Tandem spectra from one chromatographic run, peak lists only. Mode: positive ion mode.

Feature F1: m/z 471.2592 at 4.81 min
117.070 <0.02>
149.062 <0.03>
175.113 <0.02>
233.080 <0.20>
234.083 <0.05>
255.121 <0.02>
259.096 <0.06>
261.112 <1.00>
262.116 <0.18>
468.265 <0.02>
469.243 <0.09>
471.258 <0.27>

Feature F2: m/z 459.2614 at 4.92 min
97.103 <0.05>
107.086 <0.03>
125.097 <0.07>
137.097 <0.03>
171.104 <0.04>
189.114 <0.03>
215.130 <0.20>
216.134 <0.05>
227.130 <0.05>
261.113 <0.03>
267.121 <0.03>
383.167 <0.05>
456.231 <1.00>
457.233 <0.33>

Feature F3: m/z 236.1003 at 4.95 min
77.040 <0.08>
105.035 <1.00>
149.014 <0.06>
153.025 <0.14>
163.076 <0.18>
165.023 <0.05>
171.035 <0.18>
175.029 <0.05>
183.035 <0.05>
189.046 <0.17>
201.046 <0.07>
207.054 <0.05>
209.049 <0.21>
227.060 <0.45>

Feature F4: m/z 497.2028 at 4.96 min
133.103 <0.04>
175.113 <0.09>
215.130 <0.07>
227.129 <0.06>
235.134 <0.10>
255.121 <0.04>
261.111 <1.00>
262.114 <0.10>
317.138 <0.07>
377.160 <0.22>
378.164 <0.05>
437.180 <0.23>
438.184 <0.07>
497.202 <0.20>

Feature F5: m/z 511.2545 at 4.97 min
125.096 <0.04>
165.094 <0.03>
211.097 <0.04>
227.128 <0.04>
245.071 <0.04>
245.140 <0.05>
261.111 <0.08>
267.122 <0.24>
268.125 <0.04>
323.147 <0.13>
477.213 <0.04>
509.242 <0.07>
509.277 <0.10>
511.254 <1.00>

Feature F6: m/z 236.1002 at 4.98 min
77.041 <0.03>
91.057 <0.03>
105.035 <1.00>
131.002 <0.02>
153.022 <0.05>
157.017 <0.02>
163.076 <0.21>
171.036 <0.06>
183.034 <0.02>
189.044 <0.06>
199.065 <0.02>
209.050 <0.07>
227.060 <0.17>

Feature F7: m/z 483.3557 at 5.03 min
109.101 <0.04>
125.097 <0.06>
153.095 <0.05>
159.117 <0.04>
165.093 <0.05>
177.092 <0.05>
233.080 <0.07>
249.148 <0.55>
259.094 <0.06>
261.110 <1.00>
262.117 <0.09>
480.235 <0.08>
481.242 <0.17>
481.274 <0.13>

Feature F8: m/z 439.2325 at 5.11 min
121.065 <0.04>
131.082 <0.04>
143.085 <0.06>
149.062 <0.05>
149.097 <0.04>
151.112 <0.05>
161.095 <0.04>
209.120 <0.04>
233.080 <0.10>
249.150 <0.05>
436.274 <0.23>
437.221 <0.11>
437.250 <0.14>
439.232 <1.00>

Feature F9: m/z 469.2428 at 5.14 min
107.088 <0.03>
123.082 <0.03>
125.097 <0.06>
133.102 <0.04>
171.104 <0.04>
179.108 <0.03>
227.124 <0.04>
233.079 <0.24>
261.110 <1.00>
262.115 <0.10>
466.250 <0.04>
467.233 <0.07>
467.268 <0.07>
469.243 <0.19>

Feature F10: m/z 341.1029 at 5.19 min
105.035 <0.67>
106.038 <0.11>
107.086 <0.15>
109.067 <0.09>
109.102 <0.15>
113.060 <0.10>
119.086 <0.09>
149.061 <1.00>
150.065 <0.17>
153.094 <0.10>
157.086 <0.13>
163.074 <0.12>
165.127 <0.09>
179.000 <0.12>

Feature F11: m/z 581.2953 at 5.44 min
209.079 <0.14>
269.137 <0.38>
270.142 <0.09>
333.166 <0.19>
335.178 <0.17>
335.220 <0.14>
337.106 <0.58>
337.237 <0.38>
393.190 <0.09>
395.207 <0.10>
523.218 <0.14>
579.315 <0.14>
579.349 <0.18>
581.293 <1.00>

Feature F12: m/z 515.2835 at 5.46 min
107.085 <0.02>
121.104 <0.02>
125.096 <0.03>
227.129 <0.02>
233.079 <0.03>
261.110 <0.07>
267.157 <0.07>
269.137 <1.00>
270.140 <0.15>
271.138 <0.02>
277.177 <0.03>
305.176 <0.02>
307.187 <0.03>
513.273 <0.04>

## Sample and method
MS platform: maXis
Study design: Test of swab sampling for the International Space Station project. Swabs were loaded at different dose levels and compared with transfer controls, plate blanks and pooled QC samples.
Material: swab
Project: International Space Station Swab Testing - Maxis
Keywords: International Space Station, ISS, Swabs, Test
Repository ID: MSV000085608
